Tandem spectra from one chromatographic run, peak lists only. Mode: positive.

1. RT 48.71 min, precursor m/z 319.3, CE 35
179.1 [10000] / 301.3 [5312] / 257.1 [1451] / 116.8 [1101] / 277.8 [1007] / 291.1 [930] / 302.3 [917] / 300.5 [847] / 98.8 [817] / 273.0 [764] / 231.2 [684] / 139.0 [665] / 298.4 [558] / 160.8 [539] / 198.9 [526] / 133.0 [503] / 150.9 [503] / 198.2 [469] / 243.0 [441] / 277.1 [440] / 287.6 [410] / 129.3 [385]

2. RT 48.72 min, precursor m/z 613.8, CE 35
595.5 [10000] / 307.3 [7661] / 596.3 [4875] / 308.4 [4443] / 577.1 [4370] / 305.4 [4023] / 539.4 [3943] / 569.8 [3442] / 349.4 [3306] / 369.3 [2460] / 297.3 [2268] / 568.5 [2144] / 558.0 [2140] / 267.1 [2092] / 324.9 [1917] / 577.9 [1605] / 353.1 [1525] / 613.7 [1514] / 569.2 [1486] / 593.9 [1476] / 455.2 [1359] / 578.7 [1359]

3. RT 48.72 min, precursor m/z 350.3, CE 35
333.1 [10000] / 332.2 [4348] / 305.1 [2612] / 304.2 [2421] / 315.1 [2321] / 314.0 [2020] / 286.8 [1991] / 293.2 [1888] / 308.9 [1599] / 299.1 [1099] / 318.8 [1029] / 235.1 [1017] / 210.2 [978] / 198.1 [818] / 279.3 [808] / 287.5 [782] / 283.2 [774] / 326.7 [718] / 122.9 [717] / 165.1 [604] / 264.4 [574] / 195.9 [561]

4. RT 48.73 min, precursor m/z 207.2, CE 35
150.9 [10000] / 132.9 [5791] / 144.9 [3574] / 88.9 [2141] / 189.0 [1011] / 163.0 [659] / 166.0 [635] / 122.9 [385] / 165.0 [351] / 179.0 [348] / 107.0 [321] / 149.0 [247] / 82.9 [163] / 119.0 [161] / 100.9 [137] / 189.9 [110] / 185.2 [101]

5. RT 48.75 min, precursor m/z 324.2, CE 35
268.1 [10000] / 212.0 [349] / 306.1 [102]

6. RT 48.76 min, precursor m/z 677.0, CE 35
658.6 [10000] / 400.5 [7773] / 677.2 [7744] / 649.5 [4761] / 640.8 [4578] / 613.2 [3967] / 517.7 [3225] / 659.6 [3091] / 585.2 [2903] / 620.8 [2091] / 506.7 [1973] / 483.3 [1281] / 634.7 [1213] / 657.1 [951]

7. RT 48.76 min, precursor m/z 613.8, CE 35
307.4 [10000] / 567.4 [9458] / 455.3 [8140] / 575.1 [6494] / 306.4 [5586] / 371.1 [4868] / 596.0 [4465] / 539.9 [4248] / 568.2 [3975] / 554.2 [3923] / 308.6 [3630] / 536.0 [3628] / 473.0 [3401] / 305.3 [3174] / 409.3 [3140] / 573.2 [2908] / 577.7 [2688] / 459.3 [2639] / 465.3 [2284] / 397.2 [2206] / 349.2 [2185] / 553.3 [1984]

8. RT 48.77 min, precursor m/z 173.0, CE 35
131.8 [10000] / 155.0 [215] / 149.8 [204]

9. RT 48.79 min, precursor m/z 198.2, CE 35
96.9 [10000] / 82.8 [8096] / 106.8 [5601] / 120.9 [5156] / 95.0 [5039] / 68.8 [4746] / 80.9 [4509] / 92.9 [3857] / 127.9 [3254] / 111.0 [2993] / 99.9 [2739] / 180.0 [2571] / 114.0 [2410] / 66.9 [2220] / 72.0 [2024] / 78.9 [1918] / 86.0 [1809] / 124.9 [1655] / 70.9 [1395] / 135.0 [1334] / 109.0 [1309] / 163.1 [1239]

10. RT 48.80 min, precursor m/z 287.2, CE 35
269.1 [10000] / 246.0 [3926] / 213.1 [1383] / 259.1 [1246] / 241.0 [1176] / 148.9 [1124] / 225.0 [986] / 133.0 [926] / 136.9 [782] / 251.1 [746] / 97.0 [722] / 177.3 [712] / 242.3 [705] / 94.8 [689] / 245.1 [670] / 255.2 [600] / 205.2 [595] / 172.8 [587] / 282.9 [570] / 131.0 [569] / 123.2 [546] / 231.1 [518]

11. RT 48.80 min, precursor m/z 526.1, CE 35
509.2 [10000] / 451.4 [4485] / 327.1 [4048] / 366.9 [4023] / 498.3 [3499] / 385.3 [3176] / 508.3 [3098] / 351.0 [2820] / 433.6 [2134] / 217.3 [2117] / 471.8 [2073] / 399.4 [1835] / 484.7 [1460] / 176.8 [1285] / 314.9 [1140] / 344.5 [1088] / 481.0 [994] / 384.5 [933] / 282.9 [889] / 397.5 [844] / 233.2 [793] / 214.3 [746]

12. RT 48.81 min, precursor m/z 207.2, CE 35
151.0 [10000] / 133.0 [4453] / 145.0 [2979] / 88.9 [2201] / 189.1 [1593] / 166.0 [454] / 149.1 [353] / 179.0 [340] / 163.0 [290] / 165.1 [284] / 107.0 [260] / 100.9 [236] / 161.1 [230] / 194.5 [208] / 147.1 [191] / 123.0 [178] / 119.0 [174] / 104.9 [127] / 177.1 [118] / 62.9 [116] / 137.0 [108]

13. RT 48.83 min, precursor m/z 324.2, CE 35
268.1 [10000] / 212.1 [305] / 306.2 [101]

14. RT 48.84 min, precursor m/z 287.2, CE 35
269.1 [10000] / 245.7 [4919] / 224.8 [1934] / 259.2 [1709] / 97.0 [1327] / 175.1 [1218] / 199.0 [1133] / 251.6 [1080] / 149.0 [1075] / 189.0 [991] / 243.2 [941] / 111.1 [923] / 187.1 [861] / 227.2 [797] / 229.1 [787] / 135.0 [773] / 136.9 [735] / 213.1 [731] / 231.2 [704] / 106.9 [698] / 177.0 [696] / 191.2 [663]

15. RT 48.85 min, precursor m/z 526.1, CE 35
508.7 [10000] / 367.1 [7666] / 509.3 [5264] / 385.0 [2534] / 481.2 [2488] / 220.8 [2405] / 498.4 [2374] / 279.1 [2268] / 265.4 [2036] / 327.0 [1298] / 283.8 [1263] / 308.9 [1259] / 396.1 [1205] / 370.8 [1019] / 299.5 [1007] / 313.2 [978] / 244.3 [923] / 516.6 [874] / 293.0 [850] / 430.2 [833] / 253.1 [721] / 307.8 [681]

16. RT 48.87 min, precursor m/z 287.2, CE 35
269.1 [10000] / 245.9 [8643] / 259.2 [1683] / 224.9 [1559] / 227.1 [1404] / 241.2 [1313] / 188.9 [1271] / 173.2 [1035] / 175.0 [936] / 229.1 [932] / 243.2 [909] / 177.0 [765] / 199.1 [672] / 242.3 [644] / 231.2 [630] / 214.9 [623] / 184.9 [615] / 147.0 [576] / 170.1 [569] / 247.1 [565] / 169.2 [551] / 266.1 [543]

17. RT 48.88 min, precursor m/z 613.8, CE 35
595.5 [10000] / 596.3 [7993] / 306.4 [6025] / 505.5 [5898] / 307.4 [5112] / 594.0 [3748] / 520.3 [3730] / 385.2 [3657] / 569.4 [3147] / 454.3 [2942] / 397.1 [2301] / 455.2 [2205] / 379.5 [2200] / 309.5 [2190] / 327.2 [2074] / 337.1 [2012] / 534.1 [1929] / 502.3 [1719] / 403.2 [1335] / 567.5 [1158] / 310.2 [1141] / 187.2 [1038]

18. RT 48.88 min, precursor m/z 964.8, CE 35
944.4 [10000] / 949.7 [6250] / 880.9 [4319] / 919.4 [3796] / 683.5 [2561] / 565.6 [1517]

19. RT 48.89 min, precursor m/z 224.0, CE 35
182.8 [10000] / 207.0 [1170] / 200.8 [1003] / 208.0 [751] / 206.0 [569] / 209.1 [282] / 178.0 [187] / 180.0 [186] / 136.1 [123] / 196.0 [116]

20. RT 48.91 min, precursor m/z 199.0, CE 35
97.0 [10000] / 157.9 [9893] / 82.9 [7930] / 121.1 [6235] / 111.0 [6206] / 181.0 [5864] / 68.9 [5366] / 106.9 [5083] / 80.9 [4641] / 95.0 [4365] / 92.9 [3887] / 139.0 [3848] / 100.0 [3589] / 114.0 [2363] / 83.9 [1957] / 121.9 [1884] / 124.9 [1758] / 78.8 [1757] / 71.9 [1755] / 96.2 [1729] / 157.2 [1676] / 163.0 [1656]

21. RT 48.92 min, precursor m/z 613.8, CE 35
594.8 [10000] / 308.6 [5659] / 554.4 [4653] / 455.1 [4438] / 329.1 [4138] / 593.1 [3989] / 349.6 [3801] / 591.6 [3076] / 454.5 [2654] / 306.3 [2620] / 267.7 [2301] / 307.4 [2195] / 582.6 [2181] / 319.1 [2091] / 483.9 [1964] / 542.7 [1892] / 448.9 [1874] / 611.6 [1791] / 360.3 [1783] / 555.3 [1776] / 353.0 [1730] / 485.4 [1562]

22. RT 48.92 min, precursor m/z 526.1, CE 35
508.4 [10000] / 367.0 [3875] / 339.6 [3726] / 283.3 [3105] / 227.3 [2659] / 298.5 [2476] / 368.2 [2010] / 484.8 [1997] / 315.1 [1958] / 481.1 [1907] / 509.2 [1836] / 297.4 [1749] / 335.8 [1749] / 480.1 [1558] / 327.2 [1510] / 315.9 [1322] / 177.1 [1212] / 437.0 [1210] / 419.2 [1207] / 427.3 [1133] / 385.2 [1119] / 195.1 [1067]

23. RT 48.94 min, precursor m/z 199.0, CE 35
158.0 [10000] / 83.0 [7441] / 97.0 [6279] / 110.9 [6089] / 107.0 [5049] / 121.0 [4392] / 181.0 [4207] / 81.0 [3867] / 68.9 [3320] / 100.0 [3005] / 94.9 [2778] / 114.0 [2710] / 163.0 [2622] / 128.1 [2280] / 93.0 [2271] / 85.8 [2114] / 135.0 [1647] / 95.9 [1592] / 66.9 [1532] / 71.9 [1462] / 157.0 [1462] / 121.9 [1437]

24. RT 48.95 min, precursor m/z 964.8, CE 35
683.6 [10000] / 541.1 [4595] / 891.5 [4102] / 964.5 [1671]

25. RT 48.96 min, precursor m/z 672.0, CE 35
653.2 [10000] / 455.0 [9102] / 575.8 [6709] / 318.6 [5996] / 671.6 [5020] / 344.9 [4822] / 409.0 [3257] / 416.3 [2681] / 308.0 [2520] / 595.8 [2520] / 617.1 [2515] / 415.1 [1641] / 644.7 [1542] / 651.1 [1506] / 496.0 [1249] / 512.1 [1249] / 551.2 [1153] / 636.8 [1052] / 635.9 [952] / 265.1 [663]

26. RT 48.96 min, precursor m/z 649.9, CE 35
631.8 [10000] / 620.3 [7549] / 309.1 [3750] / 402.2 [3159] / 650.1 [1656] / 368.1 [1643] / 383.2 [1190] / 606.8 [1153] / 629.9 [1146] / 210.9 [1133] / 588.8 [1048] / 613.4 [1004] / 609.0 [931] / 380.4 [710] / 603.2 [638]

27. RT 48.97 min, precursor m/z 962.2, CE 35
941.9 [10000] / 915.7 [4746]

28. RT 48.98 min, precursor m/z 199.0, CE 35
158.0 [10000] / 96.9 [9282] / 110.8 [8740] / 82.9 [8091] / 68.8 [7056] / 120.9 [5654] / 181.1 [5532] / 95.0 [5234] / 107.0 [4631] / 92.9 [4434] / 80.9 [3579] / 85.9 [3213] / 157.2 [2737] / 83.9 [2603] / 99.9 [2502] / 78.9 [2356] / 66.9 [2205] / 180.2 [2145] / 114.1 [2078] / 95.9 [1910] / 163.0 [1844] / 71.9 [1403]

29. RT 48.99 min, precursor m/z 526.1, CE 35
507.6 [10000] / 327.0 [9360] / 385.2 [7197] / 508.7 [6245] / 463.5 [4783] / 509.4 [4453] / 309.0 [3250] / 481.3 [3152] / 221.0 [2952] / 410.2 [2822] / 367.0 [2725] / 482.9 [2571] / 341.2 [2130] / 177.1 [2092] / 497.2 [1869] / 502.4 [1703] / 264.9 [1603] / 489.8 [1495] / 470.7 [1127] / 348.8 [1031] / 484.9 [1031] / 418.9 [864]

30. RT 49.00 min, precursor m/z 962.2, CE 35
868.2 [10000] / 943.7 [6258] / 942.0 [6252] / 896.6 [4602] / 885.2 [3501] / 895.6 [3224]

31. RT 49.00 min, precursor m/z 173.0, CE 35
131.8 [10000] / 149.8 [259] / 130.8 [161] / 155.0 [126]

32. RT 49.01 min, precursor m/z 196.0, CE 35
154.9 [10000] / 139.1 [4927] / 138.4 [2180] / 177.9 [2083] / 151.8 [1305] / 154.3 [1082] / 184.3 [927] / 168.0 [921] / 136.9 [901] / 153.0 [880] / 121.1 [823] / 175.4 [808] / 89.7 [799] / 139.9 [522] / 136.2 [498] / 107.9 [436] / 134.1 [402] / 119.9 [393] / 133.5 [382] / 109.9 [353] / 172.9 [327] / 179.1 [324]

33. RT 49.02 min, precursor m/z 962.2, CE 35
962.0 [10000] / 957.4 [4109] / 944.8 [3354] / 943.1 [1598] / 916.7 [1470] / 820.9 [1222]

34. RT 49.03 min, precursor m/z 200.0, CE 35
158.8 [10000] / 181.9 [878] / 84.0 [365] / 82.9 [277] / 164.0 [252] / 111.9 [241] / 157.1 [191] / 68.9 [169] / 107.9 [161] / 97.8 [153] / 154.0 [153] / 99.8 [124] / 96.9 [113] / 96.1 [112] / 183.1 [110] / 122.0 [109] / 71.8 [105]

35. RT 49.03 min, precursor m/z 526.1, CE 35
385.1 [10000] / 507.7 [8779] / 509.1 [5400] / 465.1 [5190] / 283.3 [4417] / 265.1 [4092] / 393.0 [3892] / 497.1 [3481] / 465.7 [3394] / 517.4 [2981] / 327.2 [2566] / 375.3 [2218] / 367.0 [2185] / 311.2 [2119] / 483.2 [1947] / 480.7 [1946] / 369.3 [1932] / 493.8 [1930] / 478.0 [1929] / 440.3 [1781] / 291.2 [1682] / 250.9 [1681]

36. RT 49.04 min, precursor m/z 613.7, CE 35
455.0 [10000] / 306.4 [6611] / 568.7 [6201] / 305.2 [5181] / 596.4 [5088] / 307.3 [4534] / 525.6 [3796] / 413.3 [2708] / 309.3 [2607] / 595.2 [2510] / 393.3 [2343] / 349.4 [2272] / 567.8 [1952] / 337.1 [1741] / 262.7 [1626] / 566.9 [1626] / 350.5 [1504] / 538.1 [1417] / 258.3 [1400] / 221.0 [1383] / 473.0 [1307] / 329.0 [1260]

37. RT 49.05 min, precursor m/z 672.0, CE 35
397.2 [10000] / 531.2 [9165] / 310.8 [7959] / 506.1 [7661] / 656.7 [7275] / 628.3 [7002] / 521.3 [6250] / 644.4 [6235] / 657.4 [5737] / 545.8 [5220] / 281.4 [5122] / 543.8 [4216] / 265.3 [3718] / 597.4 [3718] / 534.8 [3379] / 653.6 [3301] / 640.7 [2961] / 195.0 [2703] / 513.3 [2460] / 671.7 [2454] / 249.1 [2451] / 576.9 [2229]

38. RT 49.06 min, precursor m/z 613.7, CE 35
455.3 [10000] / 307.4 [6128] / 309.1 [5728] / 305.5 [4824] / 595.3 [4285] / 415.2 [3909] / 567.9 [3535] / 306.3 [3416] / 473.2 [2710] / 596.3 [2627] / 575.7 [2468] / 509.6 [2174] / 597.3 [2094] / 271.3 [2031] / 567.2 [2020] / 594.0 [1938] / 521.7 [1921] / 320.1 [1726] / 450.4 [1511] / 484.3 [1437] / 590.1 [1354] / 529.8 [1176]

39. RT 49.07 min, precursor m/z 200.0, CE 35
158.8 [10000] / 182.0 [684] / 157.8 [623] / 99.9 [267] / 95.7 [250] / 94.0 [233] / 121.9 [227] / 96.9 [195] / 101.9 [193] / 156.2 [180] / 83.9 [177] / 136.4 [154] / 93.0 [146] / 123.9 [145] / 111.9 [144] / 111.0 [141] / 97.9 [141] / 171.4 [127] / 181.1 [120] / 176.8 [116] / 172.1 [115] / 191.3 [111]

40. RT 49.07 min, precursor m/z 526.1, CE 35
508.9 [10000] / 327.2 [5972] / 367.0 [5176] / 463.8 [2258] / 385.2 [2239] / 437.0 [2213] / 509.6 [2013] / 500.4 [1853] / 364.6 [1838] / 423.0 [1813] / 242.7 [1743] / 309.1 [1429] / 507.8 [1361] / 433.5 [1344] / 228.3 [977] / 377.1 [911] / 356.0 [814] / 220.8 [773] / 484.9 [710] / 477.2 [703] / 445.4 [670] / 212.6 [665]

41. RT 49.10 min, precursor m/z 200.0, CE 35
158.8 [10000] / 181.8 [545] / 82.9 [413] / 97.9 [364] / 84.0 [294] / 111.0 [261] / 113.9 [245] / 96.9 [245] / 68.9 [242] / 93.8 [235] / 182.9 [202] / 106.9 [188] / 122.0 [180] / 81.0 [167] / 70.0 [152] / 140.0 [148] / 112.0 [144] / 71.9 [132] / 176.8 [128] / 115.0 [128] / 125.0 [125] / 95.0 [122]

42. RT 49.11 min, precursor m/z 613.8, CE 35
306.7 [10000] / 307.4 [5869] / 455.1 [5469] / 595.6 [4631] / 569.1 [4355] / 305.4 [3677] / 349.2 [3252] / 547.3 [2590] / 396.7 [2554] / 497.4 [2412] / 509.7 [2350] / 457.2 [1841] / 567.4 [1838] / 578.0 [1820] / 332.6 [1632] / 572.8 [1553] / 591.4 [1465] / 444.5 [1464] / 327.3 [1448] / 410.3 [1398] / 415.1 [1244] / 596.6 [1179]

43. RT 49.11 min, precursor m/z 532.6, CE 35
282.3 [10000] / 515.3 [6143] / 514.1 [2251] / 338.7 [1963] / 460.1 [1693] / 485.8 [1418] / 497.2 [1331] / 532.6 [1200] / 283.4 [1079] / 487.4 [901] / 402.1 [855] / 458.3 [778] / 495.1 [767] / 310.5 [719] / 280.4 [695] / 508.5 [670] / 506.8 [638] / 309.0 [595] / 495.8 [582] / 207.7 [556] / 517.9 [401] / 429.1 [385]

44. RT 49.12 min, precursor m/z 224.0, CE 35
182.9 [10000] / 207.1 [870] / 200.7 [750] / 206.2 [674] / 208.1 [631] / 165.1 [192] / 179.9 [146] / 181.1 [132] / 152.9 [102]

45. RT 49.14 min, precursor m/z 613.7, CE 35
595.3 [10000] / 305.3 [5571] / 473.3 [5522] / 307.2 [4478] / 604.7 [4424] / 484.2 [3621] / 603.4 [3506] / 543.3 [3337] / 567.4 [3335] / 584.7 [2747] / 396.9 [2500] / 353.3 [2262] / 577.1 [2196] / 596.8 [2137] / 575.8 [2046] / 377.3 [1812] / 355.1 [1796] / 306.5 [1674] / 381.1 [1647] / 507.0 [1622] / 265.3 [1582] / 613.4 [1533]

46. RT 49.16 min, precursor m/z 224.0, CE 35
182.9 [10000] / 207.0 [1667] / 208.1 [904] / 200.8 [869] / 206.0 [445] / 181.9 [367] / 196.1 [320] / 203.0 [262] / 180.1 [224] / 187.8 [222] / 153.0 [194] / 177.6 [179] / 179.1 [175] / 184.1 [168]

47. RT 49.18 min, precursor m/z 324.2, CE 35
268.1 [10000] / 212.0 [322] / 306.2 [100]

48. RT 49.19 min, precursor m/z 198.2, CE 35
82.8 [10000] / 97.0 [8687] / 80.9 [6680] / 107.0 [6401] / 121.0 [5596] / 68.9 [4661] / 92.9 [4636] / 99.9 [4551] / 111.0 [3979] / 94.9 [3853] / 114.0 [2888] / 127.9 [2698] / 163.1 [2676] / 124.9 [2330] / 180.2 [2190] / 71.9 [2166] / 78.9 [2002] / 85.9 [1960] / 96.2 [1697] / 66.9 [1467] / 109.0 [1422] / 134.8 [1208]

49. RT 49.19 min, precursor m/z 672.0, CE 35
653.1 [10000] / 635.9 [8232] / 411.2 [7881] / 625.7 [5483] / 567.1 [2515] / 564.9 [2019] / 545.9 [1924] / 284.3 [1897] / 512.7 [1860] / 644.9 [1672] / 415.3 [1667] / 657.6 [1353] / 309.4 [975] / 576.1 [975] / 629.7 [975] / 387.1 [897] / 655.3 [822] / 516.0 [821] / 399.3 [820] / 503.2 [819] / 368.1 [818] / 325.1 [742]

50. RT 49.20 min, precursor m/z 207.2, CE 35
151.0 [10000] / 133.0 [4805] / 145.0 [3318] / 88.8 [2164] / 189.0 [1321] / 166.0 [712] / 165.2 [673] / 105.0 [293] / 137.0 [283] / 118.9 [263] / 123.0 [238] / 107.0 [202] / 146.9 [200] / 162.9 [197] / 161.1 [191] / 179.0 [168] / 198.7 [152] / 186.5 [148] / 135.0 [127] / 192.4 [125] / 149.1 [123] / 62.9 [101]

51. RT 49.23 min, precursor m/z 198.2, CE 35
97.0 [10000] / 82.9 [9165] / 121.0 [7637] / 106.9 [6328] / 68.9 [5845] / 80.9 [5215] / 94.9 [4626] / 92.9 [4497] / 111.0 [4399] / 100.0 [3435] / 114.0 [3335] / 180.1 [3259] / 128.0 [2939] / 71.9 [2576] / 70.8 [2042] / 85.9 [2035] / 163.2 [2009] / 78.8 [1786] / 66.9 [1698] / 156.0 [1331] / 109.1 [1293] / 125.0 [1226]

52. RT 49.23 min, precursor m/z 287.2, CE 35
269.2 [10000] / 245.6 [3867] / 227.2 [1543] / 149.2 [1534] / 198.9 [1301] / 251.0 [1290] / 213.2 [956] / 174.9 [885] / 203.0 [851] / 259.0 [753] / 243.1 [714] / 266.5 [637] / 120.8 [622] / 163.1 [598] / 241.1 [514] / 224.7 [489] / 173.0 [476] / 270.2 [462] / 107.0 [448] / 159.1 [443] / 189.3 [427] / 277.6 [425]

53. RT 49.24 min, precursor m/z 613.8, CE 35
349.3 [10000] / 595.1 [6992] / 415.5 [5078] / 265.1 [4958] / 583.8 [4873] / 579.0 [4553] / 176.8 [4294] / 308.4 [4148] / 310.7 [4116] / 397.1 [3645] / 466.1 [3381] / 465.2 [3225] / 307.6 [3164] / 309.3 [2952] / 485.3 [2625] / 596.4 [2554] / 508.6 [2489] / 391.3 [2433] / 455.1 [1982] / 562.9 [1948] / 613.5 [1854] / 235.1 [1753]

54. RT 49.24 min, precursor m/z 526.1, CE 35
509.2 [10000] / 327.2 [8105] / 508.1 [5928] / 177.0 [5913] / 367.0 [4558] / 525.7 [4536] / 421.3 [3875] / 481.5 [3462] / 309.1 [3306] / 205.2 [2939] / 413.9 [2499] / 447.7 [2485] / 483.0 [2344] / 510.8 [2262] / 506.6 [2219] / 463.1 [2007] / 428.2 [1841] / 459.8 [1824] / 265.2 [1777] / 489.4 [1759] / 420.0 [1707] / 378.2 [1539]

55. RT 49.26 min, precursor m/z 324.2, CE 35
268.1 [10000] / 212.0 [350]

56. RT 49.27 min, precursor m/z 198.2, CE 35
96.9 [10000] / 83.0 [9492] / 106.8 [6201] / 80.9 [6060] / 94.9 [5552] / 121.0 [5532] / 68.8 [5151] / 99.9 [3726] / 111.0 [3726] / 93.0 [3623] / 127.9 [3374] / 114.0 [3215] / 85.9 [2878] / 180.2 [2333] / 71.9 [2303] / 79.0 [2053] / 124.9 [2003] / 66.9 [1974] / 135.0 [1643] / 163.1 [1523] / 109.0 [1370] / 156.0 [1365]

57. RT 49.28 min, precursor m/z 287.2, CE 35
269.3 [10000] / 245.8 [7925] / 241.0 [2035] / 255.2 [1805] / 199.1 [1721] / 268.7 [1610] / 122.9 [1570] / 259.1 [1547] / 225.1 [1500] / 144.9 [1187] / 191.0 [1028] / 257.3 [988] / 271.1 [927] / 187.1 [916] / 134.7 [911] / 110.9 [823] / 229.0 [782] / 153.0 [762] / 222.8 [742] / 159.0 [723] / 189.0 [662] / 247.2 [623]

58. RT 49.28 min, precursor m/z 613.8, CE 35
595.4 [10000] / 309.3 [5674] / 307.5 [5215] / 455.3 [4358] / 567.6 [4041] / 596.3 [3459] / 415.4 [2469] / 349.4 [2438] / 306.5 [2246] / 234.0 [2037] / 524.4 [1995] / 401.3 [1986] / 257.2 [1967] / 512.2 [1880] / 576.3 [1855] / 578.2 [1589] / 568.7 [1541] / 507.4 [1433] / 464.2 [1277] / 473.6 [1259] / 328.2 [1118] / 499.2 [960]

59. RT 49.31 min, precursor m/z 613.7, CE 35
613.5 [10000] / 596.2 [9131] / 305.6 [7036] / 455.1 [6851] / 323.1 [5723] / 307.4 [4778] / 595.4 [4775] / 602.4 [4390] / 397.6 [2935] / 598.0 [2859] / 581.6 [2421] / 568.5 [2241] / 501.6 [2206] / 396.9 [2062] / 245.0 [2054] / 351.0 [1660] / 270.9 [1602] / 293.5 [1600] / 313.3 [1558] / 350.4 [1509] / 309.3 [1425] / 576.8 [1332]

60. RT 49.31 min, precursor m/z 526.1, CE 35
367.0 [10000] / 509.0 [8516] / 507.5 [7285] / 385.2 [6162] / 327.3 [5283] / 214.0 [4556] / 490.5 [3904] / 484.6 [3579] / 308.7 [3479] / 233.9 [3081] / 475.9 [2996] / 309.5 [2291] / 280.1 [2230] / 368.3 [2036] / 177.0 [1995] / 482.9 [1986] / 264.9 [1959] / 415.4 [1959] / 406.3 [1804] / 491.3 [1428] / 408.6 [1379] / 260.1 [1351]

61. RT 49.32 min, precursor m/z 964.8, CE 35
876.4 [10000] / 685.8 [4449] / 436.9 [2443]

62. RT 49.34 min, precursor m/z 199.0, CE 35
158.0 [10000] / 82.9 [9404] / 96.9 [9082] / 181.0 [6455] / 121.0 [5464] / 111.0 [4897] / 80.9 [4832] / 94.9 [4832] / 107.0 [4700] / 99.9 [4602] / 68.9 [3733] / 92.9 [3408] / 128.1 [2959] / 125.0 [2905] / 71.9 [2751] / 79.0 [2664] / 163.1 [2322] / 114.0 [2251] / 95.8 [2083] / 180.1 [2061] / 83.9 [2029] / 110.4 [2006]

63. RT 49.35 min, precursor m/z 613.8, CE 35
307.0 [10000] / 406.8 [6509] / 305.7 [4517] / 308.4 [4275] / 571.3 [4001] / 455.0 [3230] / 349.6 [2937] / 533.9 [2812] / 556.8 [2798] / 231.1 [2229] / 596.3 [2161] / 550.9 [2156] / 570.3 [1887] / 595.6 [1886] / 594.4 [1803] / 309.1 [1720] / 480.0 [1678] / 371.5 [1584] / 358.3 [1442] / 567.5 [1350] / 591.3 [1229] / 572.8 [1228]

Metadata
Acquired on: LTQ-FT (Thermo Fisher Scientific)
This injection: blank or medium control
Dataset: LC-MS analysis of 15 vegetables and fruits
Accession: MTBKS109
